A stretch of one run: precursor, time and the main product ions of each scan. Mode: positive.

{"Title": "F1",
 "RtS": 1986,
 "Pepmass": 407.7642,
 "mass_to_charge": [95.086, 126.006, 174.988, 181.021, 184.072, 203.822, 222.036, 232.925, 258.145, 262.087, 268.152, 286.147, 293.173, 311.187, 312.105, 313.202, 314.308, 361.180, 363.678, 381.933, 385.759, 387.663, 394.763, 394.860, 395.276, 395.390, 395.770, 398.845],
 "RelativeIntensity": [0.28, 0.26, 0.26, 0.27, 0.59, 0.26, 0.25, 0.24, 0.29, 0.27, 0.35, 0.28, 0.41, 1.00, 0.27, 0.69, 0.29, 0.27, 0.28, 0.25, 0.53, 0.26, 0.56, 0.33, 0.25, 0.25, 0.28, 0.28]}

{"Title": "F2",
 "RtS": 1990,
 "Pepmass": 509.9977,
 "mass_to_charge": [137.046, 142.025, 162.945, 184.075, 195.011, 323.187, 338.295, 341.286, 341.951, 356.918, 371.218, 372.372, 385.762, 387.722, 394.758, 397.754, 413.286, 425.309, 459.255, 466.094, 468.209, 478.320, 489.252, 496.341, 497.354, 498.325, 499.704, 502.243],
 "RelativeIntensity": [0.35, 0.39, 0.46, 0.84, 0.31, 0.31, 0.35, 0.32, 0.31, 0.34, 0.37, 0.36, 0.33, 0.41, 0.40, 0.50, 0.36, 0.42, 0.41, 0.42, 0.34, 0.36, 0.33, 0.63, 1.00, 0.33, 0.32, 0.33]}

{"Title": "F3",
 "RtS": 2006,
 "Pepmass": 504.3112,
 "mass_to_charge": [47.967, 104.109, 141.046, 147.096, 163.016, 184.067, 185.075, 269.181, 308.080, 331.222, 332.283, 352.119, 360.764, 363.292, 388.846, 392.998, 427.810, 428.851, 445.879, 469.310, 470.927, 471.065, 472.733, 478.341, 481.720, 484.311, 498.736, 504.308],
 "RelativeIntensity": [0.32, 0.30, 0.31, 0.29, 0.32, 0.40, 0.31, 0.47, 0.29, 0.32, 0.32, 0.43, 0.50, 1.00, 0.40, 0.30, 0.38, 0.46, 0.37, 0.40, 0.35, 0.32, 0.38, 0.40, 0.31, 0.37, 0.36, 0.60]}

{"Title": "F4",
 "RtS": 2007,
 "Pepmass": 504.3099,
 "mass_to_charge": [109.104, 146.989, 163.024, 187.084, 190.017, 190.165, 215.081, 253.027, 269.187, 311.175, 319.209, 325.378, 332.283, 346.070, 363.284, 425.267, 432.875, 436.851, 438.186, 476.340, 478.686, 479.261, 479.329, 486.313, 494.255, 495.277, 502.329, 504.305],
 "RelativeIntensity": [0.37, 0.49, 0.35, 0.39, 0.39, 0.32, 0.39, 0.41, 0.32, 0.33, 0.39, 0.34, 0.36, 0.36, 0.37, 0.38, 0.32, 0.41, 0.37, 0.39, 0.40, 0.32, 0.39, 0.34, 0.44, 0.33, 0.33, 1.00]}

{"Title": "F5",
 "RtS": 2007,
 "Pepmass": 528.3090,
 "mass_to_charge": [85.891, 115.063, 145.115, 169.107, 184.070, 215.136, 308.089, 338.210, 344.016, 360.703, 363.295, 385.277, 387.286, 389.298, 391.847, 394.757, 395.259, 396.743, 403.900, 433.243, 445.774, 447.303, 452.762, 463.243, 507.521, 525.374, 525.830, 526.293],
 "RelativeIntensity": [0.25, 0.26, 0.25, 0.32, 0.33, 0.30, 0.27, 0.28, 0.27, 0.27, 0.31, 0.30, 1.00, 0.39, 0.27, 0.34, 0.27, 0.34, 0.27, 0.35, 0.36, 0.37, 0.26, 0.28, 0.29, 0.28, 0.30, 0.75]}

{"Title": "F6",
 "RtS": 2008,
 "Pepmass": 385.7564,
 "mass_to_charge": [123.004, 126.017, 143.086, 159.117, 163.011, 163.975, 180.951, 185.069, 228.981, 237.092, 249.149, 267.126, 293.182, 303.190, 307.158, 311.105, 311.191, 312.189, 313.202, 313.237, 329.201, 331.210, 345.212, 345.401, 363.083, 364.725, 365.280, 373.761],
 "RelativeIntensity": [0.23, 0.24, 0.24, 0.25, 0.37, 0.29, 0.22, 0.20, 0.24, 0.26, 0.20, 0.21, 0.41, 0.20, 0.23, 0.23, 1.00, 0.35, 0.55, 0.25, 0.27, 0.29, 0.24, 0.22, 0.28, 0.22, 0.24, 0.24]}

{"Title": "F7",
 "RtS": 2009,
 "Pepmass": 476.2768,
 "mass_to_charge": [109.098, 120.968, 123.119, 145.108, 165.094, 176.982, 195.002, 196.012, 269.079, 313.270, 324.249, 334.869, 335.014, 338.872, 346.788, 369.981, 393.135, 403.660, 404.492, 415.212, 420.198, 433.225, 434.236, 435.241, 442.748, 455.177, 466.716, 476.274],
 "RelativeIntensity": [0.19, 0.24, 0.18, 0.16, 0.17, 0.16, 0.16, 0.19, 0.16, 0.19, 0.21, 0.17, 0.16, 0.21, 0.20, 0.18, 0.23, 0.18, 0.18, 0.19, 0.16, 0.61, 0.31, 0.17, 0.16, 0.20, 0.18, 1.00]}

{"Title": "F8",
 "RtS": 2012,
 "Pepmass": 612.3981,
 "mass_to_charge": [161.840, 184.074, 202.125, 213.141, 219.225, 228.065, 264.268, 284.266, 289.111, 358.871, 431.192, 447.733, 447.779, 449.186, 452.284, 467.065, 475.309, 503.182, 509.194, 548.309, 559.738, 566.242, 566.278, 582.883, 595.436, 610.028, 610.386, 610.421],
 "RelativeIntensity": [0.59, 0.97, 1.00, 0.58, 0.62, 0.64, 0.68, 0.57, 0.66, 0.59, 0.73, 0.70, 0.53, 0.68, 0.68, 0.54, 0.53, 0.55, 0.55, 0.53, 0.59, 0.68, 0.59, 0.55, 0.70, 0.76, 0.54, 0.59]}

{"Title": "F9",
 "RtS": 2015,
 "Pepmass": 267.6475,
 "mass_to_charge": [104.105, 105.110, 136.930, 141.869, 154.945, 162.946, 172.953, 180.951, 184.076, 185.126, 190.960, 192.953, 203.144, 210.968, 212.136, 228.977, 234.119, 238.076, 240.103, 247.125, 247.175, 265.118, 265.151],
 "RelativeIntensity": [0.40, 0.27, 1.00, 0.26, 0.91, 0.46, 0.53, 0.36, 0.42, 0.29, 0.25, 0.68, 0.36, 0.38, 0.26, 0.38, 0.27, 0.24, 0.26, 0.28, 0.32, 0.34, 0.37]}

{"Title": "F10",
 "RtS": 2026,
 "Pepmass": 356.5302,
 "mass_to_charge": [83.998, 102.016, 104.105, 160.981, 180.959, 184.079, 192.961, 217.069, 236.019, 258.791, 269.243, 272.112, 274.874, 277.150, 295.109, 305.091, 310.120, 313.238, 314.351, 324.314, 331.294, 331.327, 332.319, 335.215, 340.650, 345.116, 352.925, 354.305],
 "RelativeIntensity": [0.64, 0.86, 0.59, 0.71, 0.59, 0.86, 0.55, 0.57, 0.59, 0.65, 0.70, 0.61, 0.54, 0.70, 0.68, 0.77, 0.77, 0.55, 0.70, 0.65, 0.78, 0.49, 0.70, 0.62, 0.68, 0.48, 0.52, 1.00]}

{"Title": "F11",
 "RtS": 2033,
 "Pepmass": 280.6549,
 "mass_to_charge": [99.924, 104.123, 109.112, 124.998, 130.022, 132.036, 135.822, 136.939, 140.928, 149.036, 152.040, 154.940, 159.052, 162.949, 174.972, 184.079, 186.085, 194.972, 214.024, 215.096, 216.975, 219.172, 220.153, 240.092, 256.060, 272.158, 278.148, 278.901],
 "RelativeIntensity": [0.32, 0.37, 0.41, 0.65, 0.36, 0.45, 0.34, 0.36, 0.43, 0.45, 0.36, 0.43, 0.51, 0.47, 0.39, 0.41, 0.40, 0.34, 0.41, 0.41, 0.47, 0.49, 0.36, 1.00, 0.50, 0.44, 0.37, 0.40]}

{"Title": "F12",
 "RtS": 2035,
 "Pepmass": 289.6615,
 "mass_to_charge": [112.991, 143.051, 151.046, 157.015, 159.061, 162.944, 167.045, 184.074, 184.099, 203.907, 211.979, 224.110, 226.016, 237.990, 238.116, 240.036, 242.099, 248.908, 259.157, 264.003, 267.777, 268.153, 271.172, 277.111, 277.149, 278.178, 279.177, 286.168],
 "RelativeIntensity": [0.41, 0.30, 0.30, 0.31, 0.44, 0.50, 0.36, 0.33, 0.32, 0.34, 0.34, 0.31, 0.49, 0.33, 0.31, 0.32, 0.34, 0.36, 0.32, 0.34, 0.36, 0.65, 0.31, 0.53, 1.00, 0.36, 0.38, 0.41]}

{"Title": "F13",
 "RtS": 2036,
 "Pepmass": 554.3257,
 "mass_to_charge": [133.122, 210.207, 252.980, 293.196, 294.188, 311.180, 312.826, 316.349, 322.347, 369.213, 389.744, 395.750, 413.300, 414.310, 415.301, 441.657, 449.262, 464.241, 475.221, 490.246, 496.460, 508.242, 509.751, 519.308, 524.879, 546.322, 552.308, 552.811],
 "RelativeIntensity": [0.25, 0.24, 0.22, 0.24, 0.26, 0.28, 0.27, 0.25, 0.24, 0.23, 0.25, 0.30, 1.00, 0.71, 0.22, 0.24, 0.24, 0.29, 0.25, 0.34, 0.27, 0.25, 0.32, 0.25, 0.24, 0.30, 0.23, 0.28]}

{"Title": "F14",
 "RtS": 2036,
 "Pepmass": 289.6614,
 "mass_to_charge": [104.111, 118.924, 124.999, 129.065, 130.033, 135.019, 157.968, 159.047, 161.055, 163.032, 166.064, 172.953, 184.074, 192.954, 210.963, 252.083, 252.212, 255.997, 258.043, 267.760, 268.139, 268.281, 269.158, 276.738, 277.154, 278.174, 280.940, 286.152],
 "RelativeIntensity": [0.42, 0.39, 0.48, 0.43, 0.40, 0.48, 0.46, 0.39, 0.44, 0.42, 0.39, 0.42, 0.61, 1.00, 0.68, 0.39, 0.39, 0.51, 0.57, 0.39, 0.42, 0.43, 0.48, 0.42, 0.86, 0.50, 0.44, 0.45]}

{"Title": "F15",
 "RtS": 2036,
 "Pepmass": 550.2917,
 "mass_to_charge": [104.111, 133.103, 134.089, 135.088, 147.111, 176.988, 185.080, 195.011, 255.208, 288.229, 306.848, 314.206, 358.178, 394.777, 406.759, 413.299, 481.930, 507.249, 508.248, 510.052, 520.669, 528.022, 534.328, 547.334, 547.415, 548.266, 548.348, 550.297],
 "RelativeIntensity": [0.21, 0.21, 0.23, 0.24, 0.21, 0.21, 0.21, 0.24, 0.21, 0.25, 0.22, 0.24, 0.21, 0.24, 0.22, 1.00, 0.21, 0.36, 0.23, 0.22, 0.23, 0.24, 0.24, 0.24, 0.22, 0.32, 0.22, 0.62]}

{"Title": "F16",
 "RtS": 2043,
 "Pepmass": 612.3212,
 "mass_to_charge": [104.103, 133.085, 135.134, 146.983, 158.088, 180.101, 186.093, 198.130, 205.141, 254.136, 339.292, 340.282, 385.844, 392.907, 406.229, 417.025, 465.514, 485.268, 506.199, 511.229, 520.292, 541.735, 544.341, 545.344, 546.352, 551.283, 607.677, 612.322],
 "RelativeIntensity": [0.27, 0.28, 0.27, 0.31, 0.29, 0.28, 0.27, 0.29, 0.34, 0.27, 0.52, 0.26, 0.30, 0.27, 0.32, 0.27, 0.35, 0.65, 0.39, 0.27, 0.28, 0.29, 1.00, 0.51, 0.32, 0.30, 0.27, 0.46]}

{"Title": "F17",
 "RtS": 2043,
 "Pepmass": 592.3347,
 "mass_to_charge": [104.117, 107.051, 117.068, 124.999, 184.071, 185.996, 189.152, 195.002, 230.141, 235.158, 319.206, 334.098, 361.210, 386.168, 386.239, 401.885, 439.224, 479.187, 487.322, 497.218, 521.976, 524.257, 533.251, 533.282, 534.314, 541.698, 589.463, 592.329],
 "RelativeIntensity": [0.32, 0.47, 0.29, 0.34, 1.00, 0.36, 0.41, 0.34, 0.42, 0.44, 0.38, 0.34, 0.36, 0.30, 0.40, 0.38, 0.40, 0.30, 0.40, 0.30, 0.40, 0.32, 0.40, 0.57, 0.30, 0.36, 0.31, 0.95]}

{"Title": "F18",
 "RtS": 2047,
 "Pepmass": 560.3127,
 "mass_to_charge": [97.098, 104.106, 109.100, 141.084, 163.018, 184.072, 197.979, 208.128, 252.149, 269.126, 309.099, 319.196, 321.117, 339.224, 379.299, 399.720, 432.822, 453.194, 475.220, 478.340, 498.789, 501.226, 506.130, 508.764, 542.328, 543.232, 544.348, 560.307],
 "RelativeIntensity": [0.49, 0.40, 0.45, 0.38, 0.39, 0.39, 0.33, 0.36, 0.50, 0.41, 0.34, 0.37, 0.41, 0.31, 0.32, 0.32, 0.40, 0.31, 0.36, 0.37, 0.35, 0.88, 0.38, 0.33, 0.41, 0.32, 0.42, 1.00]}

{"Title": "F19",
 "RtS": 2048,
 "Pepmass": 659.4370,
 "mass_to_charge": [109.110, 129.099, 156.102, 163.009, 173.160, 184.070, 187.137, 211.140, 213.109, 238.144, 241.806, 259.166, 263.150, 281.187, 294.184, 307.214, 326.200, 463.221, 476.323, 505.272, 509.244, 522.376, 541.315, 544.345, 544.456, 547.811, 609.758, 657.041],
 "RelativeIntensity": [0.37, 0.39, 0.29, 0.29, 0.33, 0.55, 0.39, 0.39, 0.33, 0.37, 0.34, 0.29, 0.42, 0.33, 0.31, 0.29, 0.30, 0.37, 0.37, 0.33, 0.29, 0.29, 0.30, 1.00, 0.31, 0.40, 0.35, 0.36]}

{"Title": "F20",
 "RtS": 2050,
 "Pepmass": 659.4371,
 "mass_to_charge": [104.107, 109.077, 133.078, 147.103, 151.087, 166.095, 183.105, 291.027, 339.213, 339.296, 340.301, 347.092, 357.219, 376.002, 391.241, 420.255, 445.350, 450.301, 479.174, 485.265, 503.328, 544.342, 545.348, 577.484, 592.857, 597.485, 657.406, 659.441],
 "RelativeIntensity": [0.36, 0.44, 0.33, 0.36, 0.33, 0.31, 0.37, 0.34, 0.37, 0.73, 0.48, 0.33, 0.33, 0.35, 0.35, 0.37, 0.40, 0.36, 0.47, 1.00, 0.34, 0.73, 0.47, 0.36, 0.36, 0.43, 0.37, 0.65]}

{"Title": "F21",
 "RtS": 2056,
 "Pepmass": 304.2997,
 "mass_to_charge": [99.012, 125.017, 157.092, 161.987, 170.096, 184.070, 186.064, 187.063, 198.974, 211.975, 212.233, 221.107, 236.930, 239.022, 241.099, 242.100, 245.892, 251.143, 268.174, 281.157, 282.028, 282.780, 285.025, 290.163, 304.299],
 "RelativeIntensity": [0.22, 0.26, 0.20, 0.22, 0.36, 0.65, 0.24, 0.27, 0.23, 0.36, 0.22, 0.26, 0.32, 0.29, 0.51, 0.28, 0.23, 0.28, 0.36, 0.87, 0.25, 0.34, 0.33, 0.36, 1.00]}

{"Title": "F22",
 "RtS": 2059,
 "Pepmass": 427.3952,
 "mass_to_charge": [108.097, 125.100, 135.114, 137.139, 149.138, 151.070, 157.097, 166.062, 180.962, 184.070, 187.147, 188.161, 207.168, 273.294, 290.164, 293.169, 296.686, 299.264, 337.211, 339.228, 371.231, 385.274, 389.195, 404.265, 409.793, 424.764, 425.321, 425.816],
 "RelativeIntensity": [0.24, 0.25, 0.23, 0.36, 0.25, 0.24, 0.24, 0.27, 0.25, 0.39, 0.28, 0.26, 0.24, 0.22, 0.29, 0.22, 0.25, 0.25, 0.28, 0.25, 0.26, 0.30, 0.25, 0.24, 0.26, 0.28, 1.00, 0.29]}

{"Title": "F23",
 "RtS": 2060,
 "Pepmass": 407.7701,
 "mass_to_charge": [85.034, 105.075, 121.102, 163.024, 184.074, 184.159, 215.172, 216.987, 264.263, 283.144, 293.173, 295.190, 311.189, 312.193, 313.196, 329.200, 331.193, 331.217, 367.796, 373.742, 374.204, 377.724, 385.756, 386.246, 394.763, 395.262, 398.766, 400.443],
 "RelativeIntensity": [0.21, 0.19, 0.19, 0.19, 1.00, 0.20, 0.19, 0.22, 0.23, 0.22, 0.35, 0.35, 0.53, 0.27, 0.21, 0.31, 0.23, 0.26, 0.20, 0.19, 0.25, 0.21, 0.24, 0.24, 0.22, 0.27, 0.26, 0.20]}

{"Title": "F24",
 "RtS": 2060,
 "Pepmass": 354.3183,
 "mass_to_charge": [99.061, 113.077, 141.989, 194.908, 230.205, 230.920, 230.941, 256.977, 260.082, 264.316, 277.153, 293.158, 295.276, 302.022, 311.186, 313.297, 314.301, 315.289, 317.209, 320.857, 326.660, 331.303, 331.986, 332.308, 333.299, 337.227, 339.260, 344.300],
 "RelativeIntensity": [0.21, 0.27, 0.28, 0.35, 0.30, 0.37, 0.22, 0.29, 0.32, 0.18, 0.27, 0.22, 0.29, 0.32, 0.27, 0.68, 0.20, 0.39, 0.34, 0.47, 0.22, 1.00, 0.16, 0.18, 0.24, 0.26, 0.35, 0.38]}

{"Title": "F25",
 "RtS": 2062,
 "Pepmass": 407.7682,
 "mass_to_charge": [113.882, 118.989, 130.165, 133.939, 136.936, 138.990, 156.997, 184.073, 211.067, 231.222, 258.039, 293.178, 311.190, 311.234, 323.247, 329.197, 337.264, 354.203, 358.170, 385.751, 385.884, 386.250, 386.749, 387.264, 389.901, 394.694, 394.756, 395.261],
 "RelativeIntensity": [0.22, 0.26, 0.28, 0.22, 0.23, 0.26, 0.22, 0.68, 0.22, 0.24, 0.22, 0.62, 1.00, 0.26, 0.26, 0.91, 0.22, 0.27, 0.22, 0.48, 0.31, 0.25, 0.38, 0.24, 0.29, 0.23, 0.36, 0.31]}

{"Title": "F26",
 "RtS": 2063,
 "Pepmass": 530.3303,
 "mass_to_charge": [95.084, 105.067, 133.094, 147.122, 184.081, 311.189, 325.246, 343.195, 343.320, 350.110, 354.260, 358.314, 361.168, 387.289, 389.302, 390.308, 390.385, 391.318, 425.818, 426.811, 457.067, 479.371, 485.358, 490.008, 522.362, 528.302, 528.799, 530.329],
 "RelativeIntensity": [0.19, 0.23, 0.13, 0.15, 0.20, 0.14, 0.17, 0.15, 0.23, 0.17, 0.19, 0.19, 0.17, 0.14, 1.00, 0.32, 0.16, 0.17, 0.15, 0.16, 0.14, 0.15, 0.16, 0.15, 0.16, 0.18, 0.21, 0.21]}

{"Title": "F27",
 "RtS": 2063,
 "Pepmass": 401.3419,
 "mass_to_charge": [109.077, 121.106, 124.991, 144.938, 156.940, 162.946, 170.997, 182.138, 184.076, 185.833, 214.863, 221.089, 259.092, 297.269, 311.185, 316.898, 317.198, 319.207, 322.219, 331.225, 337.205, 338.216, 339.221, 340.216, 343.191, 369.240, 385.809, 401.339],
 "RelativeIntensity": [0.40, 0.43, 0.42, 0.38, 0.38, 0.51, 0.41, 0.41, 0.40, 0.56, 0.44, 0.37, 0.40, 0.44, 0.38, 0.39, 0.39, 0.45, 0.39, 0.39, 0.62, 0.48, 1.00, 0.46, 0.48, 0.43, 0.39, 0.96]}

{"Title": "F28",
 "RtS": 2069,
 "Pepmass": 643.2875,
 "mass_to_charge": [133.090, 133.106, 147.118, 161.126, 187.134, 193.180, 209.125, 232.140, 234.153, 265.009, 265.038, 297.200, 311.934, 316.940, 357.058, 443.209, 463.221, 481.224, 481.293, 483.245, 530.007, 530.630, 544.337, 564.438, 574.294, 596.830, 641.396, 643.282],
 "RelativeIntensity": [0.20, 0.20, 0.21, 0.22, 0.18, 0.18, 0.17, 0.23, 0.21, 0.40, 0.18, 0.21, 0.18, 0.19, 0.23, 0.17, 0.40, 0.19, 0.19, 0.24, 0.21, 0.19, 0.23, 0.18, 0.25, 0.18, 0.22, 1.00]}

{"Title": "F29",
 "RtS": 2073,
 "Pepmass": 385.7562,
 "mass_to_charge": [133.002, 174.100, 183.938, 233.171, 241.132, 246.994, 259.150, 278.104, 284.893, 289.142, 293.185, 293.233, 294.191, 295.188, 300.045, 311.190, 312.151, 313.190, 313.217, 321.213, 329.210, 339.213, 340.368, 342.337, 342.974, 383.173, 383.730, 384.237],
 "RelativeIntensity": [0.32, 0.53, 0.35, 0.40, 0.35, 0.37, 0.36, 0.42, 0.31, 0.43, 0.39, 0.34, 0.42, 0.38, 0.43, 1.00, 0.34, 0.34, 0.45, 0.40, 0.33, 0.47, 0.32, 0.56, 0.37, 0.34, 0.32, 0.32]}

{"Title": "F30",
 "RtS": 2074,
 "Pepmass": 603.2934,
 "mass_to_charge": [104.103, 131.083, 137.104, 149.051, 160.929, 161.130, 162.944, 171.106, 175.151, 177.115, 184.083, 184.121, 203.181, 242.159, 256.175, 266.259, 267.175, 270.229, 278.217, 285.145, 321.210, 415.313, 441.245, 475.222, 518.247, 544.131, 544.288, 600.340],
 "RelativeIntensity": [0.50, 0.63, 0.52, 0.52, 0.62, 0.51, 0.65, 0.65, 0.58, 0.52, 0.61, 0.68, 0.50, 0.56, 0.51, 0.51, 0.75, 0.58, 0.67, 0.77, 1.00, 0.51, 0.52, 0.63, 0.57, 0.56, 0.57, 0.54]}

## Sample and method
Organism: Mus musculus
Acquired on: maXis
Material: brain
Data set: Autism MIA mouse model 20140808
